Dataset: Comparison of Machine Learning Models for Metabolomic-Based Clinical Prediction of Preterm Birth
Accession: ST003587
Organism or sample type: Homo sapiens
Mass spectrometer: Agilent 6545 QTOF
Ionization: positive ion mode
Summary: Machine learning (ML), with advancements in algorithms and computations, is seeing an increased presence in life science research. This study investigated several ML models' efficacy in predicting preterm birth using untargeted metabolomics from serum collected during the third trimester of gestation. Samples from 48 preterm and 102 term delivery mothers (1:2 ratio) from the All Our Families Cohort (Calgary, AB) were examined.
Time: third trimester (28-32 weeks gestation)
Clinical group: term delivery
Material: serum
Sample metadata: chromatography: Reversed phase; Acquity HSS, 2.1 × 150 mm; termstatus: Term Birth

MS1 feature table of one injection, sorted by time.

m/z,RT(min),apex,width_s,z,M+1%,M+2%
100.024,0.74,3.9e3,4,-,-,-
145.009,0.74,6.4e2,3,-,-,-
74.032,0.75,1.6e3,3,-,-,-
126.999,0.75,8.3e2,3,-,-,-
157.083,0.75,7.2e2,28,-,-,-
87.993,0.75,7.0e2,3,-,-,-
102.022,0.75,6.8e2,4,-,-,-
88.990,0.75,6.1e2,3,-,-,-
86.993,0.76,4.4e3,3,-,-,-
74.531,0.76,1.1e3,3,-,-,-
105.003,0.76,1.1e3,4,-,-,-
68.982,0.76,1.0e3,3,-,-,-
200.973,0.76,8.5e2,3,-,-,-
101.025,0.76,6.6e2,3,-,-,-
53.018,0.76,6.4e2,2,-,-,-
129.019,0.76,5.5e2,3,-,-,-
128.019,0.76,2.8e3,4,-,-,-
309.165,0.77,2.7e3,2,-,-,-
133.097,0.77,1.7e3,2,-,-,-
295.149,0.77,1.6e3,2,-,-,-
116.070,0.77,1.6e3,2,-,-,-
140.068,0.77,4.5e3,3,-,-,-
204.956,0.78,1.1e3,2,-,-,-
310.186,0.78,9.1e2,3,-,-,-
331.146,0.78,7.4e2,3,-,-,-
169.095,0.78,1.7e3,4,-,-,-
156.077,0.78,1.3e3,4,-,-,-
220.934,0.78,6.6e2,2,-,-,-
272.944,0.79,1.5e3,2,-,-,-
288.921,0.79,7.2e2,3,-,-,-
340.931,0.79,6.5e2,3,-,-,-
408.918,0.79,6.3e2,3,-,-,-
189.160,0.79,1.8e3,4,-,-,-
531.012,0.80,5.3e2,3,-,-,-
177.061,0.81,1.3e3,3,-,-,-
259.064,0.81,9.3e2,3,-,-,-
212.040,0.81,5.9e2,4,-,-,-
155.079,0.81,5.8e2,3,-,-,-
287.069,0.81,5.3e2,3,-,-,-
327.051,0.82,2.8e3,3,-,-,-
200.041,0.82,5.8e2,3,-,-,-
906.823,0.82,3.2e3,2,-,-,-
974.809,0.82,1.8e3,2,-,-,-
668.868,0.82,1.1e3,2,-,-,-
736.855,0.82,9.9e2,2,-,-,-
378.899,0.82,9.4e2,2,-,-,-
446.886,0.82,8.0e2,3,-,-,-
872.828,0.82,6.3e2,2,-,-,-
804.841,0.82,6.3e2,2,-,-,-
600.881,0.82,5.8e2,2,-,-,-
310.912,0.82,5.4e2,3,-,-,-
242.925,0.83,3.3e3,3,-,-,-
448.178,0.83,2.5e3,1,-,-,-
488.871,0.84,2.5e3,1,-,-,-
484.053,0.84,2.0e3,3,-,-,-
556.858,0.84,2.0e3,1,-,-,-
624.845,0.84,1.8e3,1,-,-,-
416.066,0.84,4.5e3,3,-,-,-
218.920,0.84,4.3e3,2,-,-,-
605.181,0.84,3.4e3,3,1,14,-
420.884,0.84,2.9e3,2,-,-,-
221.018,0.84,2.7e3,4,-,-,-
352.896,0.84,2.6e3,1,-,-,-
284.909,0.84,1.1e3,2,-,-,-
478.842,0.84,8.5e2,1,-,-,-
354.894,0.84,7.8e2,1,-,-,-
412.852,0.84,7.3e2,1,-,-,-
553.166,0.84,5.6e2,3,-,-,-
410.855,0.85,1.3e3,2,-,-,-
342.868,0.85,8.4e2,2,-,-,-
232.896,0.85,7.7e2,2,-,-,-
552.040,0.85,6.9e2,2,-,-,-
274.880,0.85,7.3e2,2,-,-,-
364.052,0.86,7.3e2,3,-,-,-
208.891,0.87,9.7e2,3,-,-,-
391.121,0.87,6.1e2,2,-,-,-
206.894,0.88,1.7e3,3,-,-,-
266.849,0.88,5.4e2,2,-,-,-
137.071,0.90,7.6e2,13,-,-,-
152.022,0.90,5.9e2,4,-,-,-
383.115,0.90,2.0e3,7,-,-,-
219.027,0.90,9.2e2,7,-,-,-
60.080,0.90,6.1e2,5,-,-,-
432.692,0.91,8.2e2,4,-,-,-
96.922,0.91,6.9e2,5,-,-,-
151.144,0.91,5.4e2,1,-,-,-
370.740,0.91,5.3e2,3,-,-,-
372.737,0.92,1.0e3,4,-,-,-
154.058,0.92,1.0e3,6,-,-,-
312.782,0.92,6.6e2,4,-,-,-
490.650,0.92,6.0e2,3,-,-,-
80.948,0.93,3.3e3,6,-,-,-
256.821,0.93,2.6e3,4,-,-,-
254.823,0.93,1.9e3,4,-,-,-
258.817,0.93,1.1e3,4,-,-,-
314.778,0.93,1.1e3,4,-,-,-
82.945,0.93,9.4e2,5,-,-,-
374.734,0.93,9.1e2,4,-,-,-
430.695,0.93,8.5e2,4,-,-,-
316.775,0.93,7.6e2,4,-,-,-
200.859,0.93,6.3e2,4,-,-,-
182.058,0.93,2.2e3,2,-,-,-
196.865,0.93,1.7e3,5,-,-,-
198.862,0.93,1.3e3,5,-,-,-
318.969,0.93,1.0e3,8,-,-,-
230.954,0.93,5.4e2,3,-,-,-
203.149,0.94,2.3e3,2,-,-,-
247.202,0.94,1.8e3,3,-,-,-
275.171,0.94,1.3e3,6,-,-,-
257.160,0.94,1.0e3,7,-,-,-
378.925,0.94,5.7e2,7,-,-,-
279.142,0.94,5.3e2,2,-,-,-
214.141,0.95,2.6e3,3,-,-,-
287.196,0.95,8.7e2,7,-,-,-
228.171,0.95,7.2e2,2,-,-,-
340.047,0.95,1.1e3,8,-,-,-
345.274,0.95,1.1e3,5,-,-,-
396.008,0.95,8.3e2,7,-,-,-
215.139,0.95,7.6e2,8,-,-,-
145.133,0.95,6.0e2,8,-,-,-
376.928,0.95,5.7e2,6,-,-,-
138.091,0.95,5.3e2,8,-,-,-
116.107,0.95,5.3e2,4,-,-,-
176.128,0.96,2.6e3,8,1,14,-
180.101,0.96,2.2e3,7,-,-,-
134.118,0.96,1.8e3,8,-,-,-
332.167,0.96,1.6e3,3,-,-,-
100.112,0.96,1.1e3,9,-,-,-
215.176,0.96,9.6e2,5,-,-,-
320.966,0.96,6.6e2,7,-,-,-
365.300,0.96,5.6e2,4,-,-,-
276.217,0.97,3.7e3,4,1,18,-
102.092,0.97,2.6e3,6,-,-,-
261.012,0.97,1.1e3,8,-,-,-
123.092,0.97,1.1e3,5,-,-,-
218.175,0.97,1.1e3,5,-,-,-
191.040,0.97,9.3e2,11,-,-,-
143.118,0.97,9.0e2,6,-,-,-
395.302,0.97,8.3e2,2,-,-,-
270.957,0.97,8.0e2,4,-,-,-
305.206,0.97,6.6e2,6,-,-,-
234.170,0.97,6.1e2,8,-,-,-
338.050,0.97,4.2e3,8,1,8,-
302.128,0.97,1.7e3,7,-,-,-
172.133,0.97,7.1e2,8,-,-,-
301.248,0.97,6.9e2,4,-,-,-
208.095,0.97,6.6e2,9,-,-,-
216.160,0.97,5.4e2,8,-,-,-
241.155,0.98,1.9e3,8,1,17,-
169.058,0.98,9.6e2,9,-,-,-
224.128,0.98,5.5e2,7,-,-,-
282.096,0.98,1.0e3,9,-,-,-
102.127,0.98,8.8e2,6,-,-,-
227.125,0.99,3.1e3,8,-,-,-
186.149,0.99,7.6e2,8,-,-,-
175.118,0.99,1.3e3,15,-,-,-
174.014,0.99,6.5e2,5,-,-,-
208.154,0.99,5.3e2,6,-,-,-
214.071,1.00,1.9e3,9,-,-,-
138.053,1.00,1.9e3,13,-,-,-
172.040,1.00,9.5e2,8,-,-,-
119.090,1.01,2.2e3,11,-,-,-
182.081,1.01,2.2e3,8,-,-,-
128.070,1.01,8.8e2,10,-,-,-
136.075,1.01,6.6e2,7,-,-,-
269.185,1.01,6.4e2,7,-,-,-
168.064,1.01,5.6e2,11,-,-,-
210.112,1.01,5.4e2,9,-,-,-
156.138,1.01,1.5e3,8,-,-,-
224.090,1.01,6.5e2,8,-,-,-
217.119,1.01,5.9e2,8,-,-,-
209.090,1.01,5.5e2,9,-,-,-
186.112,1.02,1.9e3,8,-,-,-
188.128,1.02,1.5e3,10,-,-,-
263.110,1.02,1.4e3,8,-,-,-
205.048,1.02,1.1e3,10,-,-,-
225.123,1.02,7.0e2,6,-,-,-
130.050,1.03,4.3e3,11,1,7,-
208.069,1.03,2.1e3,8,-,-,-
199.113,1.03,1.9e3,9,-,-,-
147.077,1.03,1.7e3,14,-,-,-
159.028,1.03,1.2e3,8,-,-,-
148.060,1.03,9.6e2,15,-,-,-
262.128,1.03,9.6e2,8,-,-,-
240.084,1.03,9.0e2,9,-,-,-
291.104,1.03,7.5e2,8,-,-,-
154.097,1.03,6.1e2,9,-,-,-
213.123,1.03,3.7e3,8,1,17,-
233.063,1.03,3.5e3,18,-,-,-
169.035,1.03,2.4e3,7,-,-,-
150.058,1.03,2.3e3,9,-,-,-
229.119,1.03,1.9e3,7,-,-,-
160.097,1.03,1.5e3,11,-,-,-
198.074,1.03,1.3e3,10,-,-,-
170.080,1.03,8.9e2,9,-,-,-
190.108,1.03,8.8e2,9,-,-,-
204.123,1.03,7.0e2,9,-,-,-
133.032,1.03,6.4e2,8,-,-,-
172.096,1.03,5.3e2,9,-,-,-
245.099,1.04,3.3e3,11,-,-,-
202.108,1.04,1.5e3,9,-,-,-
152.069,1.04,1.2e3,11,-,-,-
187.108,1.04,1.0e3,8,-,-,-
146.081,1.04,6.9e2,9,-,-,-
261.094,1.04,6.2e2,10,-,-,-
137.046,1.04,9.0e2,8,-,-,-
282.118,1.04,5.4e2,9,-,-,-
148.097,1.05,1.9e3,10,-,-,-
218.102,1.05,1.8e3,12,-,-,-
120.065,1.05,1.3e3,14,-,-,-
70.065,1.05,1.2e3,10,-,-,-
191.078,1.05,9.6e2,9,-,-,-
216.098,1.05,9.1e2,9,-,-,-
192.087,1.05,7.9e2,10,-,-,-
232.118,1.05,6.4e2,9,-,-,-
174.113,1.05,6.0e2,8,-,-,-
220.118,1.05,5.7e2,8,-,-,-
133.080,1.06,1.5e3,10,-,-,-
127.048,1.06,1.4e3,10,-,-,-
231.084,1.06,1.1e3,12,-,-,-
289.089,1.07,6.1e2,10,-,-,-
212.089,1.08,9.8e2,12,-,-,-
213.037,1.08,7.5e2,6,-,-,-
246.103,1.08,5.3e2,12,-,-,-
175.048,1.08,1.1e3,9,-,-,-
228.084,1.08,6.0e2,8,-,-,-
158.043,1.08,5.9e2,9,-,-,-
86.096,1.09,2.2e3,8,-,-,-
90.055,1.09,7.8e2,12,-,-,-
294.154,1.09,6.4e2,11,-,-,-
260.113,1.10,1.7e3,11,-,-,-
187.058,1.11,3.1e3,11,-,-,-
154.047,1.13,4.2e3,9,1,7,-
229.067,1.14,3.6e3,9,1,9,-
172.956,1.14,5.3e2,8,-,-,-
224.936,1.15,6.3e2,6,-,-,-
98.984,1.15,6.2e2,10,-,-,-
261.022,1.15,1.9e3,8,-,-,-
131.929,1.16,1.3e3,8,-,-,-
153.065,1.16,1.1e3,7,-,-,-
90.091,1.16,8.5e2,14,-,-,-
223.049,1.17,1.0e3,10,-,-,-
209.060,1.18,2.0e3,7,-,-,-
202.060,1.18,8.8e2,9,-,-,-
156.036,1.19,1.8e3,8,-,-,-
81.010,1.19,9.1e2,7,-,-,-
193.997,1.19,6.0e2,6,-,-,-
238.013,1.19,2.2e3,7,-,-,-
188.000,1.19,9.8e2,7,-,-,-
182.951,1.19,9.5e2,10,-,-,-
321.016,1.19,6.6e2,7,-,-,-
85.498,1.20,8.0e2,7,-,-,-
164.920,1.20,6.8e2,10,-,-,-
166.084,1.20,3.3e3,4,-,-,-
104.039,1.21,1.0e3,7,-,-,-
112.530,1.21,2.9e3,7,-,-,-
94.504,1.21,2.1e3,6,-,-,-
94.018,1.21,6.2e2,7,-,-,-
103.023,1.22,2.7e3,8,-,-,-
215.070,1.22,1.7e3,3,-,-,-
75.010,1.22,1.1e3,6,-,-,-
113.963,1.22,3.9e3,6,-,-,-
158.044,1.22,2.3e3,4,-,-,-
89.507,1.22,1.7e3,5,-,-,-
112.991,1.22,8.2e2,6,-,-,-
81.520,1.22,7.7e2,3,-,-,-
191.053,1.23,3.2e3,3,-,-,-
192.979,1.23,3.0e3,4,-,-,-
136.048,1.23,1.8e3,3,-,-,-
114.025,1.23,1.1e3,7,-,-,-
120.014,1.23,9.1e2,7,-,-,-
132.987,1.23,6.9e2,2,-,-,-
191.972,1.23,6.5e2,4,-,-,-
286.044,1.23,5.5e2,5,-,-,-
66.004,1.24,2.0e3,6,-,-,-
158.963,1.24,8.5e2,4,-,-,-
313.080,1.24,1.6e3,2,-,-,-
205.047,1.24,5.9e2,1,-,-,-
229.118,1.25,1.5e3,3,-,-,-
149.046,1.25,1.2e3,2,-,-,-
196.042,1.25,1.1e3,2,-,-,-
208.068,1.25,1.1e3,5,-,-,-
325.110,1.25,8.5e2,2,-,-,-
111.020,1.25,8.4e2,2,-,-,-
391.075,1.25,7.0e2,6,-,-,-
303.030,1.25,6.8e2,6,-,-,-
315.001,1.25,6.6e2,6,-,-,-
263.109,1.26,3.7e3,8,-,-,-
284.169,1.26,3.0e3,2,-,-,-
186.112,1.26,2.7e3,3,-,-,-
218.103,1.26,2.6e3,4,-,-,-
199.116,1.26,2.3e3,3,-,-,-
395.302,1.26,2.1e3,3,1,19,29
217.067,1.26,1.5e3,11,-,-,-
167.091,1.26,1.2e3,4,-,-,-
174.992,1.26,1.0e3,8,-,-,-
143.032,1.26,9.8e2,7,-,-,-
176.128,1.26,9.5e2,4,-,-,-
184.057,1.26,6.8e2,7,-,-,-
230.063,1.26,5.5e2,3,-,-,-
126.053,1.26,5.5e2,10,-,-,-
251.174,1.26,5.3e2,5,-,-,-
102.091,1.26,3.3e3,4,-,-,-
311.195,1.26,3.3e3,4,1,17,-
208.154,1.26,3.0e3,3,-,-,-
148.097,1.26,2.7e3,4,-,-,-
216.097,1.26,2.7e3,3,1,20,-
104.053,1.26,2.7e3,4,-,-,-
204.063,1.26,2.6e3,3,-,-,-
302.120,1.26,2.4e3,4,1,17,-
218.174,1.26,1.9e3,4,-,-,-
219.097,1.26,1.8e3,3,-,-,-
254.124,1.26,1.8e3,2,-,-,-
113.034,1.26,1.6e3,4,-,-,-
260.112,1.26,1.5e3,3,-,-,-
312.110,1.26,1.4e3,3,-,-,-
209.055,1.26,1.4e3,5,-,-,-
128.070,1.26,1.3e3,4,-,-,-
172.132,1.26,1.3e3,5,-,-,-
348.164,1.26,1.2e3,2,-,-,-
267.058,1.26,1.2e3,3,-,-,-
203.103,1.26,1.2e3,4,-,-,-
100.075,1.26,1.1e3,5,-,-,-
259.129,1.26,1.1e3,3,-,-,-
152.068,1.26,1.1e3,5,-,-,-
191.019,1.26,1.1e3,3,-,-,-
114.055,1.26,1.1e3,4,-,-,-
266.159,1.26,1.1e3,3,-,-,-
200.164,1.26,1.1e3,5,-,-,-
328.222,1.26,1.0e3,5,-,-,-
216.123,1.26,1.0e3,3,-,-,-
247.078,1.26,1.0e3,8,-,-,-
234.097,1.26,9.1e2,3,-,-,-
439.328,1.26,8.8e2,3,-,-,-
293.169,1.26,8.7e2,2,-,-,-
293.242,1.26,8.5e2,3,-,-,-
318.079,1.26,8.3e2,3,-,-,-
200.101,1.26,8.2e2,3,-,-,-
145.133,1.26,8.1e2,4,-,-,-
132.065,1.26,7.9e2,4,-,-,-
170.117,1.26,7.7e2,5,-,-,-
178.053,1.26,7.5e2,4,-,-,-
234.169,1.26,7.1e2,4,-,-,-
337.062,1.26,7.1e2,2,-,-,-
185.165,1.26,7.0e2,6,-,-,-
170.081,1.26,7.0e2,3,-,-,-
219.017,1.26,6.9e2,6,-,-,-
56.049,1.26,6.9e2,4,-,-,-
315.190,1.26,6.8e2,3,-,-,-
227.175,1.26,6.7e2,3,-,-,-
217.120,1.26,6.5e2,3,-,-,-
200.127,1.26,6.3e2,4,-,-,-
243.083,1.26,6.2e2,11,-,-,-
297.180,1.26,6.2e2,4,-,-,-
201.123,1.26,6.0e2,3,-,-,-
247.131,1.26,5.8e2,3,-,-,-
269.113,1.26,5.5e2,4,-,-,-
310.146,1.26,5.5e2,3,-,-,-
318.118,1.27,4.3e3,2,1,17,-
190.107,1.27,3.5e3,3,1,9,-
174.113,1.27,3.1e3,5,-,-,-
344.133,1.27,3.0e3,3,1,16,-
215.175,1.27,2.8e3,3,-,-,-
138.091,1.27,2.8e3,4,-,-,-
198.112,1.27,2.8e3,5,-,-,-
186.149,1.27,2.8e3,5,-,-,-
146.081,1.27,2.6e3,3,-,-,-
171.149,1.27,1.7e3,2,-,-,-
203.139,1.27,1.7e3,4,-,-,-
134.117,1.27,1.6e3,4,-,-,-
176.091,1.27,1.6e3,4,-,-,-
299.195,1.27,1.1e3,4,-,-,-
214.107,1.27,9.7e2,4,-,-,-
244.124,1.27,9.7e2,3,-,-,-
227.139,1.27,9.3e2,4,-,-,-
168.113,1.27,9.1e2,4,-,-,-
357.164,1.27,9.0e2,2,-,-,-
146.117,1.27,8.3e2,4,-,-,-
172.096,1.27,8.3e2,4,-,-,-
226.107,1.27,7.9e2,4,-,-,-
351.276,1.27,7.6e2,3,-,-,-
286.095,1.27,7.5e2,2,-,-,-
172.169,1.27,7.5e2,4,-,-,-
84.044,1.27,7.5e2,4,-,-,-
269.160,1.27,7.1e2,4,-,-,-
205.067,1.27,7.0e2,7,-,-,-
116.106,1.27,6.9e2,5,-,-,-
326.122,1.27,6.3e2,4,-,-,-
227.102,1.27,6.2e2,4,-,-,-
130.526,1.27,6.0e2,7,-,-,-
248.112,1.27,5.9e2,3,-,-,-
190.143,1.27,5.8e2,5,-,-,-
450.195,1.27,5.7e2,1,-,-,-
143.117,1.27,5.7e2,3,-,-,-
303.226,1.27,5.4e2,2,-,-,-
188.128,1.27,3.8e3,5,-,-,-
153.040,1.27,2.8e3,4,-,-,-
124.086,1.27,2.8e3,5,-,-,-
184.095,1.27,2.1e3,5,-,-,-
153.065,1.27,2.1e3,5,-,-,-
